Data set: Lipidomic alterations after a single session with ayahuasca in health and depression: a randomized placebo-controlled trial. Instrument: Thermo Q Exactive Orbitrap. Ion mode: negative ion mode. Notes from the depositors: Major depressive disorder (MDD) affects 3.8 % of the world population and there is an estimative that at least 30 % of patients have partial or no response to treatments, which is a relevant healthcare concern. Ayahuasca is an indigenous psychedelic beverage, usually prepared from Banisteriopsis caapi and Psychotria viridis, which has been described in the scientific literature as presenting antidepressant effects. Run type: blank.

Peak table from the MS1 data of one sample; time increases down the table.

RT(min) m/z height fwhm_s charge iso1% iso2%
10.25 315.181 1.9e5 5 - - -
10.25 328.959 1.8e5 74 - - -
10.25 216.989 1.8e5 9 - - -
10.25 445.243 1.3e5 9 - - -
10.26 239.129 2.1e5 8 - - -
10.26 423.260 2.0e5 10 - - -
10.26 537.677 1.6e5 6 - - -
10.27 389.076 4.3e5 26 - - -
10.27 437.026 3.0e5 12 - - -
10.27 449.098 2.6e5 24 - - -
10.27 733.566 2.6e5 5 - - -
10.27 415.234 2.3e5 22 - - -
10.27 229.144 1.8e5 5 - - -
10.27 100.934 1.5e5 12 - - -
10.29 338.913 2.2e5 13 - - -
10.29 922.579 2.0e5 17 - - -
10.29 361.187 1.9e5 9 - - -
10.29 224.023 1.7e5 7 - - -
10.29 126.905 1.6e5 14 - - -
10.29 743.333 1.6e5 9 - - -
10.29 465.573 1.5e5 4 - - -
10.30 141.012 3.3e5 15 - - -
10.30 368.361 2.2e5 15 - - -
10.30 389.290 2.0e5 36 - - -
10.30 490.250 1.8e5 26 - - -
10.31 353.929 2.4e5 4 - - -
10.31 297.008 1.5e5 6 - - -
10.32 101.061 2.1e5 4 - - -
10.33 141.011 3.9e5 19 - - -
10.33 375.294 3.3e5 43 - - -
10.33 495.339 3.2e5 10 - - -
10.33 465.335 3.1e5 4 - - -
10.33 592.920 2.2e5 3 - - -
10.33 216.918 2.0e5 69 - - -
10.33 734.569 2.0e5 8 - - -
10.33 330.947 1.7e5 6 - - -
10.35 448.997 4.3e5 50 - - -
10.35 300.912 3.2e5 9 - - -
10.35 393.268 3.1e5 19 - - -
10.35 644.357 2.6e5 32 - - -
10.35 257.103 2.4e5 22 - - -
10.35 252.979 2.0e5 10 - - -
10.36 713.302 1.8e5 4 - - -
10.37 973.784 3.2e5 6 - - -
10.37 391.316 2.3e5 6 - - -
10.37 301.010 2.1e5 6 - - -
10.37 346.878 1.9e5 7 - - -
10.38 510.918 3.1e5 24 - - -
10.38 268.901 2.6e5 22 - - -
10.38 464.016 2.0e5 7 - - -
10.39 318.037 3.6e5 43 - - -
10.39 314.873 3.4e5 16 - - -
10.39 445.243 2.2e5 8 - - -
10.39 245.103 2.1e5 12 - - -
10.39 195.933 1.9e5 5 - - -
10.40 213.026 3.6e5 101 - - -
10.40 314.916 3.0e5 43 - - -
10.40 300.081 2.9e5 19 - - -
10.40 200.945 2.8e5 20 - - -
10.40 283.192 2.1e5 29 - - -
10.40 332.884 2.1e5 17 - - -
10.40 201.077 2.0e5 4 - - -
10.40 389.219 1.7e5 4 - - -
10.42 676.293 4.4e5 19 - - -
10.42 369.301 3.0e5 17 - - -
10.42 437.276 3.0e5 20 - - -
10.42 254.907 2.5e5 11 - - -
10.42 401.218 2.2e5 11 - - -
10.43 396.876 3.9e5 31 - - -
10.43 403.197 3.4e5 9 - - -
10.43 299.150 2.9e5 21 - - -
10.43 371.868 1.9e5 11 - - -
10.44 603.251 4.5e5 32 1 51 -
10.44 471.282 3.8e5 6 - - -
10.44 719.656 3.0e5 6 - - -
10.44 619.350 2.9e5 8 - - -
10.44 769.367 2.5e5 14 - - -
10.44 144.111 2.5e5 7 - - -
10.44 373.010 2.2e5 14 - - -
10.44 323.220 2.1e5 6 - - -
10.45 375.894 4.0e5 35 - - -
10.45 365.032 3.7e5 42 - - -
10.45 598.351 3.5e5 26 - - -
10.45 695.630 3.4e5 6 - - -
10.45 572.822 2.7e5 12 - - -
10.45 435.861 2.2e5 13 - - -
10.45 227.165 1.9e5 22 - - -
10.45 239.128 1.8e5 7 - - -
10.46 315.927 4.0e5 44 - - -
10.46 360.017 3.1e5 6 - - -
10.46 420.916 2.7e5 11 - - -
10.46 275.026 2.5e5 14 - - -
10.48 376.891 2.3e5 9 - - -
10.49 336.952 3.5e5 33 - - -
10.49 487.290 3.1e5 16 - - -
10.49 334.938 2.8e5 12 - - -
10.49 157.051 2.3e5 7 - - -
10.49 512.856 2.3e5 12 - - -
10.50 294.888 4.3e5 13 - - -
10.50 276.943 4.3e5 48 - - -
10.50 428.915 4.0e5 42 - - -
10.50 228.045 3.2e5 40 - - -
10.50 338.913 2.9e5 16 - - -
10.50 661.614 2.3e5 11 - - -
10.51 242.176 3.0e5 4 - - -
10.51 268.902 2.5e5 6 - - -
10.51 289.129 2.5e5 6 - - -
10.52 550.840 3.6e5 36 - - -
10.52 453.299 3.6e5 9 - - -
10.52 689.308 3.5e5 31 - - -
10.52 713.301 3.4e5 18 - - -
10.52 285.026 3.3e5 63 - - -
10.52 925.629 3.0e5 11 - - -
10.52 759.566 2.8e5 21 - - -
10.52 224.023 2.8e5 8 - - -
10.52 537.016 2.6e5 4 - - -
10.52 597.217 2.3e5 8 - - -
10.52 124.847 2.3e5 24 - - -
10.52 469.311 2.3e5 20 - - -
10.52 276.959 2.0e5 9 - - -
10.52 259.155 2.0e5 3 - - -
10.52 116.928 1.9e5 8 - - -
10.53 561.452 4.3e5 8 - - -
10.53 183.033 3.2e5 41 - - -
10.53 202.030 3.2e5 6 - - -
10.53 283.192 2.9e5 8 - - -
10.53 441.017 2.7e5 6 - - -
10.53 407.266 1.8e5 5 - - -
10.55 314.981 3.9e5 31 - - -
10.55 196.994 3.5e5 54 - - -
10.55 203.991 3.3e5 50 - - -
10.55 173.045 2.8e5 7 - - -
10.56 312.899 3.7e5 28 - - -
10.56 472.917 3.6e5 28 - - -
10.56 271.228 3.1e5 9 - - -
10.56 389.182 3.1e5 9 - - -
10.56 496.890 2.9e5 32 - - -
10.56 201.077 2.4e5 10 - - -
10.57 216.004 3.1e5 26 - - -
10.57 390.843 3.0e5 6 - - -
10.57 534.821 2.7e5 13 - - -
10.57 300.912 2.7e5 15 - - -
10.57 216.989 2.4e5 15 - - -
10.57 510.354 2.0e5 7 - - -
10.58 217.089 2.4e5 49 - - -
10.59 621.473 4.1e5 13 - - -
10.59 478.934 4.0e5 45 - - -
10.59 156.944 3.8e5 32 - - -
10.59 621.208 3.7e5 26 - - -
10.59 707.655 3.6e5 9 - - -
10.59 354.926 3.0e5 11 - - -
10.59 378.985 2.4e5 3 - - -
10.59 209.934 2.1e5 3 - - -
10.61 287.045 3.6e5 41 - - -
10.61 254.907 3.6e5 18 - - -
10.61 209.004 3.3e5 26 - - -
10.61 547.261 3.2e5 11 - - -
10.61 449.098 3.1e5 11 - - -
10.61 452.456 2.5e5 7 - - -
10.61 382.915 2.3e5 8 - - -
10.61 402.998 2.3e5 7 - - -
10.62 314.873 3.0e5 15 - - -
10.62 727.283 2.8e5 14 - - -
10.62 373.010 2.7e5 11 - - -
10.63 478.986 3.4e5 40 - - -
10.63 245.103 2.3e5 9 - - -
10.63 417.323 2.2e5 13 - - -
10.64 612.367 3.5e5 12 - - -
10.64 276.959 2.9e5 9 - - -
10.64 997.827 2.5e5 6 - - -
10.65 290.883 3.9e5 43 - - -
10.65 350.850 3.6e5 39 - - -
10.65 174.992 3.5e5 8 - - -
10.65 401.999 3.5e5 17 - - -
10.65 418.955 3.0e5 18 - - -
10.65 135.045 2.6e5 4 - - -
10.65 301.077 2.5e5 6 - - -
10.65 140.972 2.5e5 47 - - -
10.65 371.171 2.2e5 10 - - -
10.65 598.938 2.2e5 15 - - -
10.66 442.980 3.4e5 38 - - -
10.66 608.454 3.3e5 4 - - -
10.66 512.856 2.4e5 4 - - -
10.68 361.224 1.9e5 4 - - -
10.69 255.949 4.3e5 43 - - -
10.69 703.660 3.6e5 4 - - -
10.69 484.312 3.4e5 13 - - -
10.69 301.166 2.8e5 13 - - -
10.69 770.368 2.8e5 5 - - -
10.69 141.062 2.3e5 47 - - -
10.69 435.861 2.2e5 9 - - -
10.70 711.304 4.1e5 23 - - -
10.70 724.287 3.9e5 25 - - -
10.70 726.285 3.4e5 7 - - -
10.70 334.938 3.3e5 25 - - -
10.70 769.366 2.9e5 14 - - -
10.70 327.254 2.6e5 8 - - -
10.70 116.929 2.4e5 6 - - -
10.70 743.295 2.4e5 5 - - -
10.70 389.290 2.0e5 6 - - -
